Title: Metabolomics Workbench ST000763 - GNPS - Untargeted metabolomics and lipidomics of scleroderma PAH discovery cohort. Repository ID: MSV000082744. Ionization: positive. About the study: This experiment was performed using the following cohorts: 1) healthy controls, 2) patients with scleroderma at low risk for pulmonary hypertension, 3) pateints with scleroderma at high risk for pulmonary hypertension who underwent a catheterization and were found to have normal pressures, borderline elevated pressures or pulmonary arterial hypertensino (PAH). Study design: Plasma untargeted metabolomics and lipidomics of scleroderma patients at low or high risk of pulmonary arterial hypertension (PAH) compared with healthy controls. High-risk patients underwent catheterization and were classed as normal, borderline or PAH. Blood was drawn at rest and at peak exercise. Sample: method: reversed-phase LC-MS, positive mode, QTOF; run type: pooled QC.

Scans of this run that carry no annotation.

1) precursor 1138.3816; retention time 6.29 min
184.0748 (14), 185.0767 (1), 758.5692 (100), 759.5714 (95), 760.5756 (28)

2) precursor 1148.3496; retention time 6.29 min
184.0740 (7), 502.3272 (1), 597.4874 (3), 721.4626 (2), 721.4839 (5), 758.5696 (71), 759.5707 (7), 760.5776 (2), 780.5509 (100), 781.5427 (6), 781.5719 (2), 1020.2299 (2)

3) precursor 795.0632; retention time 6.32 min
184.0723 (100), 185.0741 (14), 647.4882 (12), 721.4913 (15), 758.5684 (92), 759.5763 (54), 780.5499 (80), 781.5560 (78), 783.5618 (20), 784.5797 (73), 785.5907 (54), 786.5952 (48), 787.5956 (42), 795.0620 (47)

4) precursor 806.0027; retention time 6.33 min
184.0729 (100), 185.0771 (4), 601.5244 (4), 621.4922 (3), 623.5010 (15), 746.4805 (4), 747.4939 (14), 759.5800 (6), 780.5439 (6), 781.5549 (4), 784.5882 (58), 785.5897 (72), 786.5931 (38), 803.9821 (2)

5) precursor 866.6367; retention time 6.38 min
184.0735 (12), 626.5253 (2), 681.5798 (1), 767.5489 (2), 783.5802 (2), 808.5867 (100), 866.6383 (25)

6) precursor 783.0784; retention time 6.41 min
86.0981 (2), 124.9998 (3), 184.0734 (100), 185.0770 (3), 758.5687 (6), 759.5718 (4), 780.5506 (6), 781.5511 (5)

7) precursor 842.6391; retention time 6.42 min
184.0735 (12), 759.5722 (1), 784.5843 (100), 842.6346 (28)

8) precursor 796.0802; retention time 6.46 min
184.0733 (100), 185.0748 (4), 528.3432 (2), 529.3491 (3), 601.5244 (2), 602.5286 (2), 623.5015 (12), 624.5001 (8), 747.4882 (14), 748.4957 (10), 766.5781 (5), 784.5834 (99), 785.5876 (81), 796.0754 (25)

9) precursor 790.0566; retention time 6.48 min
184.0725 (91), 185.0751 (11), 186.0776 (16), 605.5510 (100), 649.5257 (18), 730.4895 (27), 730.5216 (7), 731.6078 (50), 735.4803 (6), 766.5762 (11), 772.5852 (25), 773.5853 (33), 784.5816 (25), 785.5803 (24)

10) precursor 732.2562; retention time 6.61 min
125.0000 (2), 184.0742 (100), 185.0776 (11), 714.6002 (2)

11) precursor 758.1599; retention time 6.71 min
125.0008 (2), 184.0739 (100), 185.0776 (2)

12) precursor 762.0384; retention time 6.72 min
86.0985 (2), 125.0007 (6), 166.0630 (1), 184.0739 (100), 185.0770 (23), 759.1530 (3)

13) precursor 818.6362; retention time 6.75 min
184.0735 (41), 760.5853 (100)

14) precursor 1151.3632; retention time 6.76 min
184.0733 (10), 599.5054 (5), 664.6085 (4), 723.4999 (6), 734.6133 (3), 760.5876 (85), 761.5897 (10), 780.5487 (4), 781.5664 (4), 782.5674 (100), 783.5808 (5), 784.5849 (2), 786.6037 (6), 1151.3589 (66)

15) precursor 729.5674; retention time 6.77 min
184.0747 (12), 236.2373 (3), 237.2410 (3), 338.2775 (9), 339.2813 (7), 340.2833 (3), 391.2858 (3), 392.2824 (4), 531.5341 (4), 548.5435 (3), 549.5459 (12), 588.5330 (10), 711.5945 (31), 729.5611 (100)

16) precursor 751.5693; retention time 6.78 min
184.0736 (4), 203.1809 (5), 293.3041 (4), 361.2748 (87), 362.2791 (100), 387.2910 (7), 388.2928 (10), 390.2786 (65), 391.2813 (58), 484.2828 (7), 485.2848 (10), 609.5252 (6), 610.5289 (72), 733.5391 (10)

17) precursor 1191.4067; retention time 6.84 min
184.0716 (9), 625.5182 (1), 749.4943 (2), 786.5989 (100), 787.6047 (31), 788.6050 (5), 788.6404 (1), 800.6246 (1), 808.5822 (38), 809.5859 (34), 810.5981 (49), 811.6111 (4)

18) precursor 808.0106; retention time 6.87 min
125.0019 (1), 184.0730 (50), 185.0780 (6), 502.3346 (1), 506.3677 (2), 625.5200 (5), 749.4999 (6), 749.5328 (1), 749.5753 (1), 786.6029 (77), 787.6039 (100), 788.6077 (41)

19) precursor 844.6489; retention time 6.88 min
184.0735 (13), 786.6021 (100), 844.6426 (31)

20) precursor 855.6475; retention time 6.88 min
184.0733 (93), 185.0762 (10), 341.3103 (4), 627.5356 (99), 768.5194 (8), 768.5527 (100), 795.6022 (10), 797.6161 (7), 810.6068 (4)

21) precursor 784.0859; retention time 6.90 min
125.0009 (4), 184.0735 (100), 185.0772 (6), 780.5586 (3), 781.5092 (2)

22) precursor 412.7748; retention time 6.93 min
86.0977 (2), 163.0136 (4), 166.0605 (3), 319.1955 (100), 323.2289 (3), 412.7775 (22)

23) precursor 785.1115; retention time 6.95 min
125.0016 (3), 184.0732 (100), 185.0764 (4), 506.3672 (3), 603.5320 (6), 604.5346 (5), 724.4993 (2), 740.4534 (3), 750.5229 (2), 760.5867 (15), 761.5919 (12), 782.5649 (13), 783.5660 (16)

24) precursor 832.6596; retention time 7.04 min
184.0735 (23), 627.5454 (3), 649.5172 (48), 745.5864 (7), 773.5094 (54), 774.5983 (100)

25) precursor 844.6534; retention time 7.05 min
184.0731 (27), 659.5964 (4), 744.5771 (1), 785.5460 (1), 786.6006 (100)

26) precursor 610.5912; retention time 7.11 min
59.0637 (16), 264.2759 (2), 311.2603 (3), 312.2705 (1), 313.2661 (2), 338.2752 (4), 339.2802 (4), 369.3456 (1), 534.5171 (3), 552.5317 (3), 573.4978 (1), 575.4972 (15), 593.5080 (5), 610.5881 (100)

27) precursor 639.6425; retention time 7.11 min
88.1127 (26), 252.2703 (2), 264.2698 (12), 282.2803 (2), 504.5109 (2), 510.3083 (3), 516.5119 (6), 534.5246 (54), 540.5205 (2), 540.5414 (3), 552.5294 (20), 622.3149 (7), 622.4024 (6), 639.6409 (100)

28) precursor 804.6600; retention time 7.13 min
184.0730 (15), 385.2791 (1), 386.2762 (1), 387.2813 (1), 419.3136 (1), 621.4865 (2), 663.5678 (1), 746.6060 (100), 804.6537 (25)

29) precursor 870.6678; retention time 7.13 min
184.0737 (10), 812.6166 (100), 870.6652 (21)

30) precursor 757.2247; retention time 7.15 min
124.9979 (13), 166.0636 (8), 184.0725 (100), 185.0772 (15), 574.4787 (12), 615.5736 (12), 616.5650 (4), 732.5977 (26), 747.6243 (9), 753.5986 (37)

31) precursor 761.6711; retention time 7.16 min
124.9998 (3), 184.0733 (100), 185.0762 (33), 186.0780 (11), 743.6343 (5), 759.2051 (3)

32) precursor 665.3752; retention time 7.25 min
159.0817 (7), 215.1427 (13), 241.0629 (6), 259.0734 (5), 271.2050 (8), 279.1183 (5), 297.1277 (4), 315.1388 (5), 361.0992 (6), 511.2038 (6), 567.2602 (45), 605.3156 (25), 623.3263 (100), 665.3690 (34)

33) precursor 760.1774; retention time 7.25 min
125.0009 (2), 184.0745 (100), 185.0775 (6), 742.6434 (2), 758.1600 (2)

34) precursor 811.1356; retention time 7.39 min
125.0006 (2), 146.9822 (5), 184.0735 (100), 605.5504 (10), 627.5321 (32), 628.5360 (7), 650.5832 (4), 751.5220 (36), 752.5314 (9), 774.5737 (7), 788.6163 (28), 789.6176 (3), 793.6561 (4), 809.0596 (3)

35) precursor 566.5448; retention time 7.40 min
224.2373 (2), 236.2377 (31), 252.2696 (3), 254.2479 (4), 264.2692 (22), 282.2806 (4), 284.3049 (1), 518.5251 (3), 530.5271 (7), 548.5406 (100)

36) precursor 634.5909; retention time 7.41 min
133.0857 (4), 239.1485 (22), 261.2221 (5), 269.2279 (4), 287.2360 (8), 311.2582 (12), 313.2746 (53), 335.2593 (13), 337.2731 (40), 339.2905 (38), 361.2754 (9), 599.5040 (71), 617.5167 (53), 634.5982 (100)

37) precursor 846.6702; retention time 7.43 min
184.0734 (13), 661.6152 (2), 788.6168 (100)

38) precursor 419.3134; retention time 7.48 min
71.0891 (4), 86.0947 (1), 149.0254 (15), 162.9431 (6), 162.9573 (1), 222.0170 (2), 250.2524 (7), 275.1594 (4), 275.1747 (3), 293.1729 (2), 345.1979 (4), 410.2894 (5), 410.3153 (11), 419.3169 (100)

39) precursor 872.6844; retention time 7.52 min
184.0734 (16), 814.6323 (100)

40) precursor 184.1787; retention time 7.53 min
59.0609 (6), 82.9988 (17), 84.0826 (31), 100.0585 (14), 101.0003 (30), 101.0358 (6), 101.0734 (17), 101.1096 (65), 124.0215 (12), 125.1125 (2), 142.1018 (2), 167.1060 (5), 184.1826 (100)

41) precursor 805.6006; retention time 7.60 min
143.1546 (56), 184.0734 (64), 385.2758 (15), 386.2750 (22), 420.3246 (14), 622.5048 (25), 622.6107 (33), 643.6437 (7), 664.5807 (8), 746.4852 (22), 746.6034 (100), 747.6186 (29), 788.6044 (13), 788.6393 (10)

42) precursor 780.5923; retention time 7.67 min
184.0728 (2), 294.3142 (1), 307.2962 (1), 361.2802 (1), 389.3055 (26), 392.2905 (12), 420.3340 (1), 512.3223 (2), 597.4850 (2), 639.5733 (9), 721.4774 (1), 745.6312 (1), 762.5611 (1), 780.5835 (100)

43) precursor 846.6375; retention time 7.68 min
184.0727 (20), 185.0774 (3), 661.6174 (3), 787.5559 (4), 787.6641 (4), 788.6714 (100), 846.6315 (58)

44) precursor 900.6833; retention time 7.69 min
184.0730 (17), 543.2827 (1), 602.3624 (2), 602.3792 (1), 781.5098 (1), 813.6078 (1), 813.6838 (45), 840.5955 (1), 842.6495 (3), 900.6816 (100)

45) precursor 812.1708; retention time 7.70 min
184.0729 (70), 626.5931 (14), 627.5898 (16), 652.6031 (13), 653.6123 (11), 750.5806 (26), 751.5793 (18), 776.5895 (27), 777.5959 (20), 787.6666 (70), 788.6711 (61), 809.6500 (100), 810.6547 (79), 812.1630 (61)

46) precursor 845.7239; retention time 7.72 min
184.0735 (17), 787.5954 (2), 787.6685 (100), 845.7173 (21)

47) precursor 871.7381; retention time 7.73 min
184.0735 (17), 795.6816 (1), 812.5674 (1), 813.6829 (100), 871.7345 (15)

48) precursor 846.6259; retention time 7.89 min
184.0736 (4), 641.5953 (1), 661.6046 (1), 661.6310 (1), 663.5663 (4), 684.6547 (1), 759.5934 (1), 787.5625 (23), 787.6608 (1), 788.6166 (17), 788.6683 (10), 843.9147 (1), 846.6373 (100)

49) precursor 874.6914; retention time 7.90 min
184.0739 (86), 526.3278 (4), 815.5881 (9), 816.6533 (100)

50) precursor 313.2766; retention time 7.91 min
57.0339 (2), 57.0716 (4), 71.0862 (2), 85.1023 (2), 91.0554 (36), 95.0857 (2), 149.0232 (55), 205.0850 (16), 226.1611 (2), 239.0794 (2), 253.2145 (2), 257.2449 (3), 296.1918 (3), 313.2746 (100)

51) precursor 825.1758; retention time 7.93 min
184.0730 (100), 601.6233 (4), 640.5926 (6), 641.6006 (37), 652.5928 (6), 653.6157 (4), 764.6026 (8), 765.5954 (57), 766.5924 (9), 776.5957 (13), 777.6091 (7), 813.6844 (43), 814.6857 (38), 825.1667 (56)

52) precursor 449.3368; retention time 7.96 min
59.0622 (71), 162.9489 (4), 222.0193 (3), 350.3412 (9), 366.1957 (9), 366.2270 (18), 411.3242 (11), 419.3022 (12), 419.3385 (29), 419.7821 (9), 420.3216 (30), 420.3417 (7), 428.8120 (14), 449.3401 (100)

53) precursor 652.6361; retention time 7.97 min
59.0635 (14), 263.2382 (12), 339.2944 (16), 355.2864 (83), 379.2842 (65), 407.3252 (23), 435.3451 (18), 519.4512 (21), 547.4817 (27), 575.5103 (12), 603.5396 (22), 617.5505 (21), 634.6145 (14), 652.6372 (100)

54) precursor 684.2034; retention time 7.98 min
147.0656 (2), 207.0317 (3), 221.0848 (5), 266.9988 (3), 281.0514 (4), 295.1012 (2), 341.0188 (20), 355.0711 (12), 400.9871 (2), 429.0890 (29), 445.1223 (1), 475.0042 (1), 489.0570 (1), 684.2037 (100)

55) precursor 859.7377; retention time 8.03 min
184.0731 (19), 783.6740 (1), 801.6842 (100), 859.7328 (26)

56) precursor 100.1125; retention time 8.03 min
53.0416 (3), 54.8910 (1), 55.0574 (100), 58.0688 (1), 83.0872 (73), 100.1145 (75)

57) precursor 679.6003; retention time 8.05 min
59.0628 (24), 245.2222 (1), 262.2521 (2), 380.2827 (3), 381.2990 (3), 382.3031 (5), 574.5001 (2), 580.5887 (3), 581.5230 (1), 602.5237 (6), 602.5868 (4), 603.5917 (3), 662.5576 (2), 679.5952 (100)

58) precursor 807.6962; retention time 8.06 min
184.0726 (5), 185.0754 (1), 594.6093 (1), 618.6195 (1), 624.4981 (1), 624.5703 (2), 624.6266 (5), 748.4790 (1), 748.5299 (2), 748.6175 (17), 772.6515 (1), 783.6631 (1), 801.6878 (1), 807.6921 (100)

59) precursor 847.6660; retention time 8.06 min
184.0710 (3), 219.1731 (1), 394.2965 (1), 650.6318 (1), 650.6556 (2), 662.6153 (2), 664.5805 (3), 668.6540 (9), 760.5875 (6), 788.5706 (10), 789.6230 (16), 789.6904 (1), 830.7055 (4), 847.6628 (100)

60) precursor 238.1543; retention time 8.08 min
84.0844 (18), 137.0347 (13), 137.0959 (2), 154.0583 (9), 154.0966 (7), 160.0090 (5), 169.0905 (19), 193.1612 (8), 196.1060 (44), 196.1442 (30), 196.1603 (8), 220.1411 (5), 221.1541 (25), 238.1571 (100)

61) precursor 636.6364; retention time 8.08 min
59.0623 (2), 250.2547 (5), 264.2694 (19), 282.2791 (6), 299.3031 (2), 337.2647 (4), 339.2905 (6), 537.5339 (9), 554.4564 (2), 554.4672 (2), 600.6091 (9), 601.5220 (9), 618.6197 (100), 636.6353 (67)

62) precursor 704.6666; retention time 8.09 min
59.0634 (10), 124.9997 (1), 184.0727 (14), 185.0755 (4), 369.3544 (2), 370.3492 (1), 628.6053 (7), 686.5508 (1), 687.6200 (1), 704.6649 (100)

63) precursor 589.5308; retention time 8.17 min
59.0631 (24), 161.1371 (1), 163.1549 (1), 215.1708 (2), 221.1075 (1), 230.1984 (1), 243.2173 (1), 244.2113 (1), 287.2881 (2), 369.3533 (23), 370.3557 (44), 572.4772 (3), 572.5048 (1), 589.5273 (100)

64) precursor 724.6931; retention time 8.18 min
59.0634 (7), 282.2833 (2), 283.2801 (3), 361.2754 (3), 364.2623 (5), 583.5125 (2), 609.5273 (2), 609.5616 (2), 664.4620 (6), 664.5266 (2), 666.6378 (4), 689.5042 (3), 707.5359 (3), 724.6900 (100)

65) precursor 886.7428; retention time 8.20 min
184.0738 (17), 786.5967 (7), 787.5980 (16), 826.5546 (4), 826.6928 (5), 827.5865 (24), 827.6913 (11), 828.6965 (100), 837.6737 (5), 837.6932 (5), 838.6625 (6), 851.7053 (6), 856.6636 (4), 886.7405 (68)

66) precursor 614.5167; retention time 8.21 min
83.0874 (5), 100.1139 (24), 147.0744 (4), 264.2660 (9), 281.0068 (7), 309.0485 (6), 313.2728 (30), 341.3042 (28), 429.2378 (29), 551.2939 (5), 563.3439 (20), 579.5403 (63), 596.5588 (8), 614.5228 (100)

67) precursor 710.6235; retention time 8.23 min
59.0639 (3), 100.1168 (13), 369.3640 (5), 647.6062 (7), 710.6322 (100)

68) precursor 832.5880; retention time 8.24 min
184.0739 (15), 385.2758 (7), 448.3562 (7), 649.5179 (8), 691.6093 (3), 773.5065 (4), 773.5378 (2), 774.6047 (2), 774.6448 (9), 789.6064 (1), 826.6740 (1), 827.6902 (4), 828.6880 (1), 832.5942 (100)

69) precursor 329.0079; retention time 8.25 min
80.9754 (6), 98.9843 (81), 174.9883 (34), 176.9893 (27), 177.0004 (3), 252.9855 (8), 253.0011 (40), 329.0075 (100)

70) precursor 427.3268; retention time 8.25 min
86.0987 (1), 101.1116 (1), 118.9214 (1), 136.9354 (1), 162.9480 (12), 184.0750 (3), 222.0205 (5), 264.2719 (8), 264.2857 (1), 297.2356 (1), 308.2136 (4), 406.3469 (1), 418.3233 (20), 427.3281 (100)

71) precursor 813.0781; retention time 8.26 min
184.0739 (6), 252.2717 (2), 264.2688 (34), 282.2760 (4), 602.6312 (2), 614.6235 (14), 616.6409 (4), 632.6328 (53), 650.6409 (3), 650.6624 (2), 794.6844 (100), 795.6964 (3), 810.6407 (1)

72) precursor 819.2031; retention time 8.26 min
125.0026 (5), 184.0737 (100), 185.0762 (35), 186.0776 (25), 638.6334 (5), 761.6121 (6), 762.6365 (7), 763.6488 (9), 800.7129 (4), 815.7049 (48), 816.0945 (5), 816.6741 (6), 816.7033 (19), 819.1946 (9)

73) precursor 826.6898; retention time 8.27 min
184.0725 (36), 654.6138 (14), 768.5850 (3), 778.6031 (28), 779.6185 (1), 797.1398 (2), 797.6710 (1), 814.6879 (1), 815.7004 (100), 816.6962 (4)

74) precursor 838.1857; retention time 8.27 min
146.9794 (2), 614.6268 (3), 654.6163 (74), 655.6192 (10), 778.6086 (100), 779.6133 (23), 838.1807 (19)

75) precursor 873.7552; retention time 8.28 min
184.0732 (16), 797.6868 (1), 815.7004 (100), 873.7520 (16)

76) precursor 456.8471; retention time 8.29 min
162.9466 (11), 184.0711 (5), 264.2616 (4), 264.2743 (8), 308.2102 (2), 383.1617 (2), 388.7845 (3), 418.3223 (14), 426.8161 (10), 426.8427 (2), 427.3251 (100), 427.8326 (27), 436.3157 (3), 456.8430 (18)

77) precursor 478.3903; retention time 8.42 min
88.0773 (10), 88.1133 (100), 244.1338 (1), 355.2266 (2), 391.2935 (1), 418.8181 (2), 427.3216 (4), 427.8273 (12), 428.3368 (1), 478.3868 (63)

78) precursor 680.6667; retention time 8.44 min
59.0635 (14), 369.3482 (2), 381.2994 (2), 383.3154 (14), 407.3165 (17), 435.3466 (3), 495.2683 (2), 551.3307 (2), 575.5020 (17), 604.6046 (4), 607.3901 (3), 663.4579 (10), 663.5582 (2), 680.6658 (100)

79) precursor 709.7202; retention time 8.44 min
88.1132 (27), 224.2401 (1), 236.2377 (7), 254.2535 (2), 264.2686 (2), 586.5936 (6), 592.6090 (1), 604.6024 (50), 610.6025 (2), 610.6305 (3), 622.6117 (18), 664.4633 (2), 664.6592 (2), 709.7159 (100)

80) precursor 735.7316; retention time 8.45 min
88.1127 (19), 184.0726 (8), 264.2688 (9), 282.2786 (5), 339.2901 (5), 600.6036 (2), 612.6071 (4), 618.6251 (11), 630.6154 (38), 636.6261 (28), 648.6350 (13), 700.7129 (2), 718.5375 (4), 735.7322 (100)

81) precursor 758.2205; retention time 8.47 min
147.0660 (2), 184.0730 (2), 207.0323 (2), 221.0843 (4), 267.0010 (1), 281.0517 (18), 295.1046 (1), 326.9693 (2), 341.0202 (8), 355.0706 (6), 415.0406 (6), 429.0895 (10), 503.1098 (14), 758.2228 (100)

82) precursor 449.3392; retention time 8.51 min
59.0627 (53), 195.1435 (1), 350.3298 (5), 350.3489 (3), 419.3539 (21), 428.8452 (5), 449.3400 (100)

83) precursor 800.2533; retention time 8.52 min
59.0634 (7), 100.1122 (9), 184.0710 (61), 185.0754 (9), 671.6197 (8), 672.6296 (8), 770.1287 (20), 782.5580 (20), 800.2477 (100)

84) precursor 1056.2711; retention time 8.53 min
223.0590 (1), 266.9980 (1), 281.0496 (3), 297.0836 (1), 341.0199 (3), 355.0709 (12), 371.1009 (15), 415.0374 (1), 429.0896 (9), 445.1228 (9), 519.1373 (3), 839.6876 (1), 904.7147 (1), 1056.2781 (100)

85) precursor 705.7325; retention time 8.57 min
100.1091 (3), 184.0703 (18), 266.2859 (18), 335.2299 (3), 336.2186 (3), 338.2772 (6), 588.6229 (7), 604.5967 (3), 606.6183 (100), 632.6329 (5), 645.5669 (7), 646.6416 (4), 647.6164 (3), 670.5941 (4)

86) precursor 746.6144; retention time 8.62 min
135.1188 (1), 184.0729 (16), 185.0733 (1), 369.3498 (23), 605.5470 (3), 631.5565 (3), 646.4322 (3), 646.4789 (2), 647.4499 (3), 661.5504 (11), 688.6149 (6), 711.6522 (2), 729.6012 (4), 746.6063 (100)

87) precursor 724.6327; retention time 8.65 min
88.1132 (74), 89.1164 (12), 264.2684 (13), 369.3536 (53), 370.3550 (16), 371.3599 (13), 601.6159 (10), 607.6196 (10), 618.6156 (17), 619.6205 (100), 624.6348 (12), 625.6317 (56), 636.6273 (8), 637.6349 (41)

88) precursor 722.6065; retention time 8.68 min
135.1178 (3), 287.2747 (3), 301.2163 (3), 369.3507 (100), 370.3567 (4), 581.5480 (3), 607.5629 (13), 635.5515 (3), 669.5513 (3), 687.5766 (5), 687.6891 (3), 705.5016 (13), 705.5739 (6), 722.6000 (58)

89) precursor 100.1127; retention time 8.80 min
53.0416 (4), 55.0578 (100), 58.0694 (1), 83.0873 (79), 100.1140 (75)

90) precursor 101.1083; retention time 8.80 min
55.0563 (9), 56.0610 (15), 59.0635 (26), 60.0463 (2), 83.0880 (1), 84.0905 (25), 101.1086 (100)

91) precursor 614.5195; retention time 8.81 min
100.1124 (11), 264.2694 (100), 267.0077 (3), 295.0290 (3), 313.2733 (3), 368.3927 (3), 369.3618 (1), 563.3322 (3), 579.3845 (2), 579.4083 (1), 579.5498 (1), 597.3801 (2), 597.4403 (1), 614.5181 (51)
